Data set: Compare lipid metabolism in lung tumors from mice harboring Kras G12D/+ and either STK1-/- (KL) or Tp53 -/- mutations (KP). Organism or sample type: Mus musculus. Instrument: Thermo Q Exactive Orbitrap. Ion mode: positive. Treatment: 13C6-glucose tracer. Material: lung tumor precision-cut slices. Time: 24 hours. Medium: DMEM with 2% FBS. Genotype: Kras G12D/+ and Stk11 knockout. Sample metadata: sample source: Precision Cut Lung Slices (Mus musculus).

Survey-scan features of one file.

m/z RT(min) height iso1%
806.554 8.34 8.3e5 47
828.538 8.34 6.8e6 45
689.448 8.34 1.4e6 37
708.421 8.34 1.4e6 40
850.521 8.34 1.1e6 50
648.423 8.35 7.2e5 44
761.496 8.37 1.5e6 44
700.455 8.41 5.3e6 41
504.306 8.41 2.6e6 26
963.641 8.41 1.8e6 52
847.553 8.41 1.0e6 23
611.499 8.41 9.1e5 40
703.464 8.41 8.1e5 33
680.450 8.41 5.3e6 36
722.437 8.41 7.3e5 47
523.325 8.42 2.2e6 30
660.505 8.43 2.9e6 53
643.478 8.43 1.2e6 45
669.332 8.43 6.8e5 34
665.460 8.44 2.7e6 45
664.419 8.48 9.4e5 41
550.387 8.49 1.9e6 -
762.529 8.49 1.1e6 -
716.531 8.52 5.9e6 55
721.487 8.52 5.2e6 53
774.492 8.53 9.0e5 52
543.419 8.57 1.8e6 31
777.492 8.58 2.0e6 -
605.478 8.58 8.2e5 37
600.403 8.58 7.0e5 34
678.471 8.61 1.4e6 -
672.505 8.65 1.2e6 49
674.440 8.66 1.2e6 40
778.496 8.66 8.8e5 27
799.474 8.66 8.6e5 42
802.524 8.66 7.2e5 50
712.455 8.69 2.8e6 40
854.554 8.69 2.5e6 49
789.548 8.70 1.0e6 -
734.437 8.70 9.2e5 40
760.513 8.72 2.2e6 40
868.533 8.72 1.0e6 47
782.495 8.72 8.9e5 40
876.538 8.72 7.7e5 49
788.544 8.73 2.2e6 -
688.455 8.73 1.3e6 37
826.523 8.73 9.8e5 -
810.527 8.74 1.0e6 -
846.549 8.75 2.1e6 -
830.554 8.76 6.1e6 49
833.564 8.76 8.0e5 37
670.444 8.76 7.0e5 38
726.471 8.77 1.5e6 44
508.376 8.79 2.6e6 30
565.400 8.79 2.2e6 29
551.392 8.79 1.1e6 34
770.497 8.79 9.9e5 49
796.513 8.79 9.9e5 46
546.436 8.79 8.0e5 36
538.387 8.80 1.9e6 28
508.413 8.81 1.4e6 28
852.538 8.82 3.9e6 47
870.549 8.82 1.5e6 50
510.392 8.82 2.7e6 30
672.460 8.83 9.8e5 40
714.515 8.84 9.5e5 56
699.497 8.87 1.2e6 41
804.539 8.87 1.0e6 43
794.533 8.87 7.6e5 43
501.371 8.88 1.2e6 31
815.563 8.89 7.8e5 20
850.521 8.89 1.9e6 47
786.528 8.91 2.3e6 -
610.387 8.91 8.4e5 43
738.551 8.91 7.0e5 57
629.509 8.96 2.1e6 39
787.531 9.06 1.1e6 -
688.500 9.06 6.9e5 59
760.513 9.09 2.3e6 41
752.567 9.10 1.2e6 55
806.554 9.10 9.4e5 51
655.585 9.16 5.6e6 41
573.487 9.16 7.5e5 38
856.570 9.16 1.4e6 48
761.496 9.22 2.4e6 42
714.469 9.23 1.3e6 37
552.402 9.26 1.5e6 33
809.495 9.29 7.2e5 42
752.486 9.30 3.1e6 46
793.569 9.30 2.2e6 37
806.554 9.31 2.4e6 48
812.542 9.34 5.0e6 49
785.497 9.34 8.3e5 -
766.502 9.36 1.1e6 41
761.497 9.38 2.7e6 43
578.418 9.40 7.8e5 31
774.528 9.41 1.0e6 47
770.497 9.44 1.2e6 44
619.614 9.44 1.6e6 43
816.574 9.46 2.0e6 -
810.526 9.51 5.5e6 45
595.504 9.51 1.2e6 34
508.436 9.53 8.2e5 34
858.586 9.55 9.4e5 50
702.213 9.55 8.0e5 52
828.538 9.60 5.5e6 46
557.209 9.60 4.0e6 20
746.497 9.60 7.8e5 43
763.512 9.63 7.4e5 42
838.559 9.64 4.9e6 47
742.502 9.64 1.3e6 48
860.543 9.65 7.2e5 56
744.518 9.66 2.7e6 43
836.542 9.66 2.7e6 50
823.658 9.68 5.9e6 58
604.434 9.68 1.1e6 32
622.444 9.70 1.3e6 35
856.570 9.76 2.6e6 51
538.423 9.76 8.0e5 32
812.544 9.78 4.5e6 50
834.527 9.78 7.1e5 -
817.572 9.78 1.4e6 41
748.549 9.80 4.2e6 46
798.587 9.82 6.8e5 47
803.543 9.83 3.3e6 51
606.476 9.84 2.6e6 30
852.538 9.84 2.5e6 48
772.513 9.85 8.0e5 -
770.533 9.86 3.2e6 46
768.515 9.95 1.8e6 44
785.496 9.95 7.0e5 47
794.533 9.96 2.5e6 49
576.464 10.01 8.6e5 35
678.470 10.02 1.1e6 47
606.449 10.02 7.5e5 38
818.590 10.03 2.1e6 45
841.577 10.03 7.5e5 -
780.517 10.05 1.1e6 48
620.492 10.06 7.8e5 31
858.528 10.07 8.6e5 62
823.491 10.08 1.0e6 48
510.452 10.10 2.1e6 36
756.553 10.10 1.9e6 43
776.567 10.10 1.2e6 -
657.235 10.11 1.8e6 28
840.575 10.11 1.5e6 -
777.574 10.11 1.4e6 -
862.624 10.11 1.1e6 55
788.543 10.12 4.5e6 45
790.559 10.12 1.8e6 -
580.433 10.13 3.2e6 30
748.549 10.14 3.2e6 -
521.456 10.14 2.3e6 40
697.512 10.16 7.6e5 40
694.501 10.17 1.0e6 39
623.644 10.18 1.3e6 48
822.563 10.20 6.4e6 48
794.530 10.20 3.0e6 45
793.501 10.20 7.3e5 -
775.491 10.21 1.3e6 43
606.449 10.22 6.3e6 32
800.579 10.22 1.7e6 45
816.574 10.23 5.0e6 48
545.456 10.25 1.5e6 41
722.532 10.25 9.8e5 39
842.530 10.25 6.9e5 39
649.660 10.26 9.4e5 55
564.401 10.27 7.0e5 30
841.641 10.30 1.5e6 58
736.511 10.33 2.5e6 45
742.501 10.33 8.4e5 46
867.516 10.34 7.0e6 56
831.495 10.34 5.2e6 63
719.485 10.34 1.8e6 46
817.578 10.34 1.6e6 26
800.562 10.34 1.3e6 -
890.562 10.34 1.3e6 52
855.525 10.34 1.3e6 51
889.498 10.35 2.9e6 50
536.467 10.35 2.6e6 33
571.471 10.35 1.0e6 41
550.481 10.35 9.1e5 45
758.533 10.35 7.6e5 49
860.543 10.37 7.2e6 50
775.557 10.37 4.5e6 39
843.517 10.37 4.1e6 56
653.485 10.37 2.8e6 38
650.475 10.37 2.5e6 37
831.525 10.37 1.1e6 40
659.505 10.37 7.4e5 -
807.495 10.38 2.8e6 46
865.498 10.38 1.7e6 51
590.478 10.38 1.5e6 38
866.563 10.38 7.4e5 55
783.495 10.39 6.3e6 51
752.507 10.39 1.1e6 -
830.553 10.39 9.5e5 45
661.512 10.39 8.4e5 51
818.531 10.39 7.0e5 -
590.195 10.39 7.0e5 24
819.517 10.40 7.7e6 49
841.498 10.40 3.5e6 52
756.517 10.40 3.0e6 40
807.525 10.40 1.3e6 45
750.565 10.40 1.1e6 44
842.563 10.40 7.3e5 56
547.519 10.41 9.4e5 43
846.564 10.41 7.4e5 58
823.567 10.42 2.9e6 -
847.748 10.42 2.5e6 -
969.773 10.42 1.3e6 -
992.739 10.42 1.1e6 65
760.498 10.42 8.4e5 27
735.495 10.43 2.4e6 38
771.517 10.43 2.1e6 -
753.506 10.44 4.3e6 42
730.501 10.44 8.1e5 50
811.531 10.44 7.0e5 -
776.580 10.45 2.7e6 46
793.500 10.45 1.6e6 49
789.547 10.45 1.0e6 -
644.509 10.45 9.2e5 49
540.503 10.46 4.0e6 36
845.741 10.46 1.6e6 -
621.487 10.46 1.6e6 43
632.465 10.46 4.8e6 33
673.527 10.46 2.6e6 37
840.574 10.46 1.5e6 57
810.527 10.46 1.5e6 -
848.751 10.46 1.4e6 -
729.543 10.46 1.0e6 40
635.475 10.46 8.2e5 31
970.782 10.46 7.3e5 -
745.501 10.48 6.5e6 45
874.543 10.48 4.3e6 53
857.517 10.48 3.9e6 45
767.483 10.48 2.4e6 47
971.780 10.48 2.1e6 -
600.497 10.48 1.4e6 33
685.480 10.48 8.5e5 40
879.499 10.48 8.0e5 52
851.522 10.49 2.7e6 53
844.738 10.49 2.6e6 -
886.560 10.49 2.5e6 57
576.497 10.49 1.6e6 30
869.533 10.49 1.2e6 52
833.513 10.49 9.4e5 52
815.552 10.49 8.5e5 36
1225.741 10.49 8.1e5 68
891.515 10.49 7.2e5 58
802.577 10.49 6.9e5 -
924.559 10.51 8.6e5 58
594.449 10.52 8.2e5 32
968.769 10.53 1.8e6 -
780.516 10.53 2.2e6 40
903.570 10.53 7.9e5 59
695.503 10.53 7.0e5 47
876.559 10.54 1.5e6 55
859.533 10.54 1.4e6 -
778.522 10.54 9.6e5 -
712.512 10.55 7.0e6 39
526.482 10.55 6.0e6 38
695.485 10.55 4.9e6 39
717.467 10.55 1.9e6 37
827.522 10.55 1.6e6 49
536.515 10.55 1.4e6 51
538.522 10.55 1.3e6 36
718.532 10.55 1.2e6 42
532.502 10.55 8.6e5 -
701.506 10.55 7.7e5 48
540.529 10.55 7.4e5 47
845.533 10.55 7.3e5 43
860.543 10.56 2.6e6 50
534.509 10.56 1.2e6 57
862.560 10.56 1.2e6 59
533.505 10.56 7.4e5 -
530.495 10.56 7.1e5 -
804.553 10.57 1.5e6 52
671.503 10.57 1.4e6 53
623.385 10.57 7.6e5 51
764.533 10.57 7.4e5 -
794.532 10.58 2.6e6 35
680.522 10.58 7.3e5 42
769.501 10.59 7.3e6 42
817.498 10.59 2.5e6 48
842.590 10.59 2.1e6 59
720.517 10.59 1.6e6 45
791.483 10.59 1.5e6 40
843.515 10.59 1.5e6 55
783.525 10.59 1.0e6 56
826.542 10.59 8.9e5 57
566.454 10.60 1.7e6 35
809.515 10.60 1.5e6 -
738.506 10.60 7.7e5 46
625.409 10.60 7.1e5 52
647.503 10.60 2.5e6 49
642.436 10.60 2.3e6 41
819.517 10.60 1.4e6 54
661.527 10.60 7.3e5 36
902.816 10.61 9.9e5 67
719.569 10.61 8.3e5 47
753.506 10.62 4.1e6 48
837.546 10.62 2.6e6 -
735.495 10.62 2.2e6 42
776.569 10.62 1.8e6 -
561.487 10.62 1.7e6 37
750.527 10.62 6.9e5 34
711.495 10.63 6.3e6 37
729.506 10.63 4.8e6 45
747.516 10.63 4.5e6 43
793.499 10.63 3.6e6 42
744.517 10.63 7.8e5 -
780.552 10.64 3.1e6 47
703.500 10.64 2.3e6 41
764.544 10.64 1.7e6 -
794.562 10.64 8.6e5 42
762.506 10.65 2.2e6 40
806.568 10.65 2.2e6 56
1513.991 10.65 8.5e5 82
784.585 10.66 1.6e6 48
592.470 10.66 9.9e5 -
823.631 10.66 6.9e5 -
1492.010 10.67 1.9e6 77
825.580 10.67 1.0e6 -
756.552 10.67 7.5e5 -
676.490 10.67 6.6e6 40
743.482 10.67 6.0e6 44
679.500 10.67 3.1e6 37
560.523 10.67 2.0e6 -
1463.976 10.67 2.0e6 79
778.522 10.67 1.5e6 -
691.538 10.67 1.0e6 -
568.550 10.67 7.9e5 -
744.547 10.68 5.6e6 36
727.521 10.68 3.4e6 39
562.530 10.68 2.9e6 51
564.537 10.68 2.9e6 44
566.544 10.68 1.8e6 37
1448.015 10.68 1.6e6 67
558.517 10.68 1.2e6 -
559.520 10.68 1.0e6 -
1459.020 10.68 8.4e5 85
556.510 10.68 6.9e5 -
1441.994 10.69 7.3e6 82
561.527 10.69 1.5e6 -
1430.835 10.69 8.9e5 85
897.763 10.70 4.8e6 56
608.464 10.70 4.3e6 34
895.757 10.70 2.0e6 -
972.783 10.70 1.4e6 -
764.521 10.70 9.2e5 -
692.544 10.70 7.4e5 -
890.816 10.70 6.8e5 53
785.510 10.71 6.3e6 45
821.532 10.71 6.1e6 49
782.568 10.71 4.9e6 44
1604.026 10.71 3.3e6 80
905.513 10.71 3.0e6 50
770.613 10.71 2.7e6 58
1766.057 10.71 1.7e6 99
664.490 10.71 1.5e6 41
776.543 10.71 1.0e6 -
742.539 10.71 8.7e5 -
915.609 10.71 7.0e5 47
802.596 10.72 1.8e6 62
1580.025 10.72 1.7e6 72
587.503 10.72 1.6e6 41
628.518 10.72 1.3e6 -
1745.068 10.72 1.2e6 63
750.506 10.72 9.8e5 -
1556.026 10.72 9.5e5 59
605.476 10.72 8.5e5 -
782.533 10.72 7.9e5 -
894.754 10.73 3.5e6 -
884.806 10.73 3.0e6 66
1742.057 10.73 1.9e6 117
716.657 10.73 8.7e5 -
779.522 10.74 6.7e6 31
737.511 10.74 5.8e6 43
750.564 10.74 5.6e6 41
773.532 10.74 3.8e6 37
790.559 10.74 2.6e6 51
604.518 10.74 2.4e6 22
761.510 10.74 2.2e6 -
753.574 10.74 2.1e6 63
825.581 10.74 1.6e6 -
614.553 10.74 1.4e6 -
857.514 10.74 1.3e6 43
800.543 10.74 1.3e6 41
555.292 10.74 1.2e6 36
891.609 10.74 1.2e6 -
753.516 10.74 9.3e5 -
776.748 10.74 8.9e5 -
953.835 10.74 8.8e5 -
778.576 10.74 8.6e5 -
973.793 10.74 8.6e5 61
868.564 10.74 8.4e5 57
874.582 10.74 7.7e5 -
613.550 10.74 7.1e5 -
909.588 10.74 7.0e5 -
